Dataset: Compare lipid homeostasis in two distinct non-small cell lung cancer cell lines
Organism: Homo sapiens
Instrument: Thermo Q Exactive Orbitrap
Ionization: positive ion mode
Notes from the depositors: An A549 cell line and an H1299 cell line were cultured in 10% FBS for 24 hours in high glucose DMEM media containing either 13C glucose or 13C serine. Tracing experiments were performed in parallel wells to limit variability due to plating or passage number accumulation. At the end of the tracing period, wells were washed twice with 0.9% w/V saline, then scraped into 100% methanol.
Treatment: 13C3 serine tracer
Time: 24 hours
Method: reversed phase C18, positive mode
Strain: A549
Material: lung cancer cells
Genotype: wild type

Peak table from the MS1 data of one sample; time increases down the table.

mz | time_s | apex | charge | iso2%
833.6996 | 775 | 9.0e5 | 1 | -
832.6935 | 775 | 8.8e5 | - | -
844.6166 | 775 | 8.8e5 | 1 | -
824.1070 | 775 | 6.8e5 | - | -
708.6084 | 775 | 3.7e5 | - | -
325.3094 | 775 | 2.1e5 | - | -
782.6006 | 776 | 1.3e6 | 1 | -
753.6408 | 776 | 3.5e5 | - | -
834.5253 | 776 | 3.2e5 | - | -
875.5100 | 776 | 2.9e5 | - | -
594.3508 | 776 | 2.5e5 | - | -
312.2606 | 776 | 1.9e5 | - | -
828.6545 | 777 | 4.6e5 | - | -
855.6823 | 777 | 4.1e5 | - | -
854.6805 | 777 | 4.1e5 | - | -
1000.6191 | 777 | 3.4e5 | - | -
1178.7290 | 777 | 3.0e5 | - | -
918.6158 | 778 | 2.0e6 | 1 | 18
790.5616 | 778 | 1.3e6 | - | -
921.5913 | 778 | 1.2e6 | 1 | -
795.6335 | 778 | 1.2e6 | - | -
852.5863 | 778 | 1.1e6 | 1 | 27
873.6786 | 778 | 1.1e6 | 1 | -
863.6354 | 778 | 9.6e5 | - | -
812.5430 | 778 | 8.3e5 | - | -
837.5341 | 778 | 7.5e5 | - | -
518.4490 | 778 | 6.6e5 | - | -
884.6147 | 778 | 5.7e5 | 1 | -
821.5910 | 778 | 5.1e5 | - | -
847.6187 | 778 | 4.3e5 | - | -
876.6468 | 778 | 4.3e5 | - | -
682.6134 | 778 | 4.2e5 | - | -
837.1150 | 778 | 3.4e5 | - | -
887.7210 | 778 | 3.1e5 | - | -
878.8102 | 778 | 2.9e5 | - | -
894.5710 | 779 | 2.6e6 | - | -
742.5737 | 779 | 1.3e6 | 1 | -
809.6493 | 779 | 1.3e6 | - | -
806.5657 | 779 | 9.8e5 | 1 | -
813.5435 | 779 | 7.0e5 | - | -
605.4538 | 779 | 4.7e5 | - | -
391.2836 | 779 | 4.3e5 | - | -
784.6199 | 779 | 3.4e5 | - | -
831.7735 | 779 | 2.6e5 | - | -
880.5412 | 779 | 2.1e5 | - | -
798.5381 | 779 | 2.5e6 | 1 | -
313.2731 | 779 | 2.4e6 | 1 | -
886.6288 | 779 | 2.1e6 | 1 | -
658.5397 | 779 | 1.7e6 | 1 | -
789.6739 | 779 | 1.3e6 | 1 | -
663.4948 | 779 | 1.2e6 | 1 | -
818.6446 | 779 | 8.1e5 | - | -
764.5590 | 779 | 4.6e5 | - | -
964.9095 | 779 | 3.7e5 | - | -
823.7491 | 779 | 3.5e5 | - | -
641.5129 | 779 | 3.2e5 | - | -
998.7116 | 779 | 2.6e5 | - | -
333.3339 | 779 | 2.5e5 | - | -
908.8020 | 779 | 2.2e5 | - | -
704.6335 | 779 | 2.1e5 | - | -
493.4281 | 779 | 2.0e5 | - | -
490.4173 | 780 | 7.0e5 | - | -
832.5822 | 780 | 4.0e5 | - | -
655.5645 | 780 | 2.7e5 | - | -
831.6879 | 781 | 2.1e6 | - | -
822.5397 | 781 | 1.4e6 | 1 | -
763.5303 | 781 | 2.4e5 | - | -
853.6736 | 782 | 5.3e5 | 1 | -
879.6092 | 782 | 3.4e5 | 1 | -
835.5256 | 782 | 2.1e5 | - | -
968.8813 | 782 | 2.0e5 | - | -
622.6034 | 783 | 6.4e5 | 1 | -
1294.3643 | 783 | 4.2e5 | 1 | -
658.5997 | 783 | 2.3e5 | - | -
403.1932 | 783 | 2.2e5 | - | -
726.5406 | 784 | 2.8e6 | 1 | -
620.5968 | 784 | 8.4e5 | 1 | -
852.6476 | 784 | 7.1e5 | - | -
877.7961 | 784 | 5.9e5 | - | -
903.7825 | 784 | 4.4e5 | - | -
779.6548 | 784 | 4.3e5 | - | -
874.6299 | 784 | 3.0e5 | - | -
903.7220 | 784 | 3.0e5 | 1 | -
1174.7798 | 784 | 2.9e5 | 1 | -
1152.7979 | 784 | 2.8e5 | - | -
563.5397 | 784 | 2.4e5 | - | -
748.5236 | 785 | 7.2e5 | 1 | -
861.6718 | 785 | 2.6e5 | - | -
830.6062 | 785 | 2.2e5 | - | -
746.5102 | 785 | 2.0e5 | - | -
898.7666 | 785 | 5.8e5 | - | -
905.7912 | 785 | 4.7e5 | 1 | 85
859.6661 | 785 | 3.7e5 | - | -
912.7525 | 785 | 2.2e5 | - | -
808.6210 | 785 | 2.1e5 | - | -
639.4953 | 786 | 1.1e6 | 1 | -
667.6137 | 786 | 9.6e5 | 1 | -
634.5402 | 786 | 9.5e5 | 1 | -
827.5764 | 786 | 8.3e5 | - | -
577.4800 | 786 | 7.7e5 | 1 | -
839.6908 | 786 | 5.6e5 | - | -
902.7195 | 786 | 5.3e5 | - | -
848.5560 | 786 | 3.9e5 | - | -
1202.3357 | 786 | 3.6e5 | 1 | 103
1058.2760 | 786 | 2.7e5 | - | -
747.6092 | 787 | 1.3e6 | - | -
786.6372 | 787 | 3.4e5 | - | -
904.7878 | 787 | 3.1e5 | - | -
1056.2777 | 787 | 2.9e5 | - | -
517.4459 | 788 | 1.5e6 | - | -
844.5821 | 788 | 1.0e6 | 1 | 49
537.4874 | 788 | 9.3e5 | 1 | -
826.6742 | 788 | 5.5e5 | - | -
874.7861 | 788 | 4.3e5 | - | -
901.7779 | 788 | 3.4e5 | 1 | -
631.4696 | 788 | 2.7e5 | - | -
900.7744 | 788 | 2.3e5 | - | -
340.2922 | 788 | 2.1e5 | - | -
615.4955 | 789 | 2.7e6 | 1 | 12
851.6650 | 789 | 2.2e6 | 1 | 22
575.5029 | 789 | 1.2e6 | 1 | -
897.7643 | 789 | 9.5e5 | - | -
684.5564 | 789 | 8.3e5 | 1 | -
689.5111 | 789 | 7.3e5 | 1 | -
729.5603 | 789 | 6.8e5 | - | -
875.6466 | 789 | 3.3e5 | - | -
866.5649 | 789 | 3.2e5 | - | -
903.8216 | 789 | 2.8e5 | - | -
911.7999 | 789 | 2.4e5 | - | -
912.6448 | 790 | 1.3e6 | 1 | -
511.3968 | 790 | 1.2e6 | 1 | -
844.6199 | 790 | 4.5e5 | - | -
882.7518 | 790 | 3.2e5 | - | -
605.6224 | 790 | 2.9e5 | - | -
383.3301 | 790 | 2.8e5 | - | -
910.7461 | 790 | 2.8e5 | - | -
883.5164 | 790 | 2.5e5 | - | -
893.6717 | 790 | 2.5e5 | - | -
894.7548 | 790 | 2.2e5 | - | -
857.5013 | 790 | 2.2e5 | - | -
619.5661 | 790 | 2.1e5 | - | -
673.5890 | 791 | 2.5e6 | 1 | 18
1573.4290 | 791 | 1.6e6 | - | -
740.3923 | 791 | 1.1e6 | 1 | -
339.2888 | 791 | 8.4e5 | - | -
1578.4271 | 791 | 6.1e5 | 1 | -
371.1620 | 791 | 2.7e5 | - | -
432.8848 | 791 | 2.5e5 | - | -
647.5590 | 791 | 2.1e5 | - | -
808.7374 | 791 | 2.1e5 | - | -
521.5290 | 791 | 1.9e5 | - | -
711.3808 | 792 | 2.8e6 | 1 | -
393.2967 | 792 | 5.5e5 | - | -
624.6151 | 792 | 5.4e5 | 1 | -
902.8178 | 792 | 5.0e5 | - | -
329.1566 | 792 | 3.0e5 | - | -
890.4575 | 792 | 2.7e5 | - | -
625.5757 | 792 | 2.4e5 | - | -
587.5481 | 792 | 2.4e6 | 1 | -
589.5549 | 792 | 2.2e6 | 1 | -
716.3361 | 792 | 1.1e6 | 1 | -
1572.4288 | 792 | 9.8e5 | - | -
392.2919 | 792 | 6.2e5 | - | -
859.5157 | 792 | 5.9e5 | 1 | -
856.5411 | 792 | 5.1e5 | - | -
960.8941 | 792 | 4.0e5 | 1 | -
619.5428 | 792 | 3.9e5 | - | -
899.7698 | 792 | 3.6e5 | - | -
906.6171 | 792 | 2.8e5 | - | -
882.5723 | 792 | 2.6e5 | - | -
462.2970 | 793 | 7.6e5 | - | -
480.3079 | 793 | 3.4e5 | - | -
1460.1400 | 793 | 2.8e5 | - | -
237.0791 | 793 | 2.0e5 | - | -
832.4963 | 794 | 9.5e5 | 1 | 35
689.5621 | 794 | 2.9e5 | - | -
805.6785 | 794 | 2.3e5 | - | -
965.8506 | 794 | 2.1e5 | - | -
706.5372 | 794 | 2.0e5 | - | -
917.4729 | 794 | 2.0e5 | - | -
605.5840 | 795 | 1.9e6 | 1 | -
826.6809 | 795 | 1.4e6 | 1 | 43
825.6859 | 795 | 1.4e6 | - | -
665.5108 | 795 | 9.7e5 | 1 | -
660.5555 | 795 | 8.9e5 | 1 | -
971.7797 | 795 | 7.0e5 | 1 | 35
346.3326 | 795 | 6.6e5 | - | -
792.5615 | 795 | 5.9e5 | - | -
646.6121 | 795 | 5.6e5 | 1 | -
847.6665 | 795 | 4.6e5 | - | -
875.7884 | 795 | 3.7e5 | 1 | -
981.8141 | 795 | 3.0e5 | - | -
977.8001 | 795 | 2.8e5 | - | -
879.7428 | 795 | 2.7e5 | - | -
817.6983 | 795 | 2.6e5 | - | -
979.8059 | 795 | 2.6e5 | - | -
643.5290 | 795 | 2.5e5 | - | -
1574.4285 | 796 | 1.9e6 | 1 | 66
824.5536 | 796 | 1.8e6 | 1 | -
570.5467 | 796 | 1.6e6 | 1 | -
